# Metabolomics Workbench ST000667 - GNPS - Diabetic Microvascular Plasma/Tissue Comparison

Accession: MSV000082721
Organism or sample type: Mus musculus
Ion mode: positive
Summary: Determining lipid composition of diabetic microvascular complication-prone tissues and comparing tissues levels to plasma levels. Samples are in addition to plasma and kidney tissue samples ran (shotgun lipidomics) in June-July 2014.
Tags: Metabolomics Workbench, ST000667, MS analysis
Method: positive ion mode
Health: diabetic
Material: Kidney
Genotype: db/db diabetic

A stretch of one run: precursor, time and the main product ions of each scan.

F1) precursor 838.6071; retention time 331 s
strong (>30%): 780.5497
medium (5-30%): 184.0727

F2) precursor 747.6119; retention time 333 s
strong (>30%): 689.5581 575.5035 184.0734

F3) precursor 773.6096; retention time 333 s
strong (>30%): 773.6112
medium (5-30%): 184.0739
weak (<5%): 756.5021 742.5608 741.5648 741.5370 719.5677 713.5657 683.4907 601.5270 601.5032 600.5096 588.5052 502.2867 389.2613 388.2642 185.0830

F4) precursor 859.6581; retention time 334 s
strong (>30%): 859.6627
medium (5-30%): 806.5849 806.5522 805.5641 804.5545 623.4999 184.0729
weak (<5%): 842.5071 841.6514 825.5613 822.5616 821.5532 817.5501 807.5592 801.6083 801.5764 777.5112 719.5843 674.5227 625.5057 599.4987 185.0751 122.0224

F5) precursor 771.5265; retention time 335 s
strong (>30%): 599.5042
medium (5-30%): 754.4968 721.5681 720.5723 719.5739 711.5380 313.2761 184.0734

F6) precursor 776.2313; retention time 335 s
strong (>30%): 776.2302 371.1010 355.0702
medium (5-30%): 741.1899 730.5367 519.1367 503.1070 445.1200 429.0886 341.0187 297.0815 281.0517 266.9987 223.0629
weak (<5%): 415.0363 389.1127 359.0292 299.0613 285.0109 184.0726

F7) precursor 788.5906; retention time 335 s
strong (>30%): 730.5362
medium (5-30%): 647.4949 603.5233 599.5004 184.0737

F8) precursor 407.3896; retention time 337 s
strong (>30%): 407.3925 377.2645
medium (5-30%): 389.3876 371.3585 261.0070 156.9643 109.1000
weak (<5%): 95.0829

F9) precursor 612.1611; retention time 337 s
strong (>30%): 612.1644 355.0702 297.0816 281.0520
medium (5-30%): 595.1297 373.0797 371.0977 299.0604 285.0249 267.0000 225.0403 223.0643 207.0291

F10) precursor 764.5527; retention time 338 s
strong (>30%): 764.5487 623.4941 575.5021
medium (5-30%): 622.4879 184.0729
weak (<5%): 747.5159 621.4880

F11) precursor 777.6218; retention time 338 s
strong (>30%): 742.1885 719.5706 504.1125 446.1194 445.1197 430.0898 372.1028 371.1018 356.0690 355.0720 341.0209 281.0526 184.0732
medium (5-30%): 604.5298 520.1366 503.1102 429.0945 342.0212 299.0609 297.0835 285.0143 282.0537 266.9972 225.0405 224.0649 223.0649 207.0358 185.0745

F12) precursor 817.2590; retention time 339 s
strong (>30%): 817.2529 184.0728
medium (5-30%): 806.5642 805.5514 804.5502 803.5341 779.5388 778.5323 762.5036 762.4834 758.5524 757.5526 756.5637 693.4791 621.4843 185.0763 59.0622
weak (<5%): 809.6021 809.5561 808.5904 808.5323 802.5387 781.5620 780.5544 778.5546 759.5848 599.4852 186.0740

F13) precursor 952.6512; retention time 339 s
strong (>30%): 894.5953 758.5599
medium (5-30%): 952.6530 892.5188 833.4332 757.5485 624.2985 550.3325 184.0726
weak (<5%): 848.4958 756.5559

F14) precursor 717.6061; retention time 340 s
strong (>30%): 198.0889 184.0735
medium (5-30%): 699.5724 185.0782
weak (<5%): 186.0783 139.0146

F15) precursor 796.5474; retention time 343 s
strong (>30%): 623.5024
medium (5-30%): 796.5562 779.5226

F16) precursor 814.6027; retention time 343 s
strong (>30%): 756.5526
medium (5-30%): 781.5526 780.5522 673.5103 184.0734

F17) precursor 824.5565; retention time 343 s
strong (>30%): 683.5051 651.5254 649.5173 639.5255 638.5233 625.5082 184.0751
medium (5-30%): 821.8710 807.5391 806.5925 789.4905 766.5493 764.5328 650.5254 637.5407 637.5079 385.2858 341.2976 311.2447
weak (<5%): 782.5582 650.5008 637.5240

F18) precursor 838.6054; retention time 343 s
strong (>30%): 780.5516 697.5104
medium (5-30%): 830.5734 696.5014 695.4992 184.0737

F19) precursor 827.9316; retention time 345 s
strong (>30%): 807.5672 806.5567 805.5600 768.4667 644.4680 184.0732
medium (5-30%): 804.5480 802.5320 793.4638 757.5453 756.5495 638.5212 625.5151 619.4692 185.0760
weak (<5%): 781.5424 743.4598 341.3035

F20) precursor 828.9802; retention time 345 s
strong (>30%): 826.5366 804.5503 792.5533 551.5063 184.0737
medium (5-30%): 811.5182 809.5879 808.5794 807.5709 806.5797 805.5596 802.5245 794.4664 793.5681 793.4917 793.4654 769.4749 768.4714 767.4651 687.4812 670.4866 669.4776 647.5030 645.4812 643.5291 643.4676 625.5264 185.0791

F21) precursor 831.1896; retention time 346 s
strong (>30%): 184.0739
medium (5-30%): 125.0005

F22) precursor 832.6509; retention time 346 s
strong (>30%): 185.0770 184.0739
medium (5-30%): 829.9031 186.0786
weak (<5%): 125.0007

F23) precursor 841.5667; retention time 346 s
strong (>30%): 830.5722 783.5634
medium (5-30%): 841.5704 833.5817 831.5782 782.5599 672.5074 625.5191 624.5081 184.0739
weak (<5%): 835.5881 832.5630 793.4636 669.4901 185.0766

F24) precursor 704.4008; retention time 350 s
strong (>30%): 184.0731
medium (5-30%): 185.0759
weak (<5%): 124.9996

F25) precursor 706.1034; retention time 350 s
strong (>30%): 185.0764 184.0735
medium (5-30%): 186.0776
weak (<5%): 125.0002

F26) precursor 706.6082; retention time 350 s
strong (>30%): 185.0762 184.0731
medium (5-30%): 186.0775

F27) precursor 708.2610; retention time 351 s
strong (>30%): 185.0763 184.0731
medium (5-30%): 187.0829 186.0768 126.0053
weak (<5%): 125.0000

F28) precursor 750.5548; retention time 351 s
strong (>30%): 750.5597 703.5737 184.0730
medium (5-30%): 609.4871
weak (<5%): 666.4747 609.5159 577.5226 542.4878

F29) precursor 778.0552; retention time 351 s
strong (>30%): 725.5522 703.5812 184.0712
medium (5-30%): 756.5425 185.0853 86.1012

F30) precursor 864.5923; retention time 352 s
strong (>30%): 864.5971 806.5669
medium (5-30%): 184.0724
weak (<5%): 846.6187

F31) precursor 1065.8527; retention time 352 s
strong (>30%): 725.5554 703.5720
medium (5-30%): 1065.8446 666.4700 184.0722

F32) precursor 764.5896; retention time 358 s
strong (>30%): 706.5371 623.5013 184.0736
medium (5-30%): 579.5220 337.2733

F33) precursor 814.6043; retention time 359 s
strong (>30%): 756.5529 184.0732
medium (5-30%): 629.5409
weak (<5%): 673.5138

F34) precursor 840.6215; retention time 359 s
strong (>30%): 782.5668
medium (5-30%): 655.5462 651.5340 184.0732
weak (<5%): 653.5367

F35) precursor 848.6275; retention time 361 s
strong (>30%): 790.5716
medium (5-30%): 848.6172 184.0739

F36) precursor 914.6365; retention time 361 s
strong (>30%): 856.6026 856.5761 627.5333
medium (5-30%): 870.5744 812.5360 341.2995 184.0746
weak (<5%): 911.6760

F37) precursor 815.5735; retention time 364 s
strong (>30%): 807.5705 806.5672
medium (5-30%): 184.0732
weak (<5%): 630.5434

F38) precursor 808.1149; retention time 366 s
strong (>30%): 184.0730
medium (5-30%): 804.9790 185.0759 125.0001

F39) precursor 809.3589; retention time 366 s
strong (>30%): 184.0730
medium (5-30%): 186.0775 185.0759
weak (<5%): 124.9996

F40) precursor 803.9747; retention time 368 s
strong (>30%): 783.5660 782.5697 184.0715
medium (5-30%): 784.5926 778.5566 185.0761

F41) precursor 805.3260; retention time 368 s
strong (>30%): 785.5714 784.5774 783.5729 782.5649 184.0727
medium (5-30%): 786.5719 785.5463 770.4744 769.4641 745.4933 645.4552 624.5089 622.4985 621.4808 185.0782 125.0033

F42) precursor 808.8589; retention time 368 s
strong (>30%): 185.0758 184.0729
medium (5-30%): 805.9786 186.0775 124.9996

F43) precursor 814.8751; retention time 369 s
strong (>30%): 673.5170 629.5400
medium (5-30%): 806.5681 628.5360 627.5321 342.3076
weak (<5%): 341.3043

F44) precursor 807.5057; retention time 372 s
strong (>30%): 184.0736
medium (5-30%): 185.0764

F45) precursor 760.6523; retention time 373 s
strong (>30%): 185.0761 184.0733
medium (5-30%): 758.1273 186.0777 125.0001

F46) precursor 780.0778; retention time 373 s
strong (>30%): 760.5727 759.5718 758.5677 184.0733
medium (5-30%): 185.0764

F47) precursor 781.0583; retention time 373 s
strong (>30%): 761.5786 760.5713 759.5714 758.5665 184.0727
medium (5-30%): 762.5785 721.4772 597.4824 591.5407 575.5013 186.0764 185.0754

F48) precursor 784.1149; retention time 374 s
strong (>30%): 184.0732
medium (5-30%): 185.0760 124.9999
weak (<5%): 781.0553

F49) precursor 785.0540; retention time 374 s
strong (>30%): 185.0762 184.0734
medium (5-30%): 186.0775
weak (<5%): 124.9997

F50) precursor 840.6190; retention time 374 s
strong (>30%): 782.5673
medium (5-30%): 840.6105 655.5587 184.0728

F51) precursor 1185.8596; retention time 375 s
strong (>30%): 832.5818 804.5493 782.5666 780.5471 758.5637
medium (5-30%): 1185.8567 854.5583 831.5859 831.5544 830.5468 809.5892 809.5744 808.6006 808.5673 806.5783 805.5550 784.5815 783.5752 783.5602 781.5624 768.5676 759.5686 758.6125 721.5411 721.4703 184.0728
weak (<5%): 830.5862
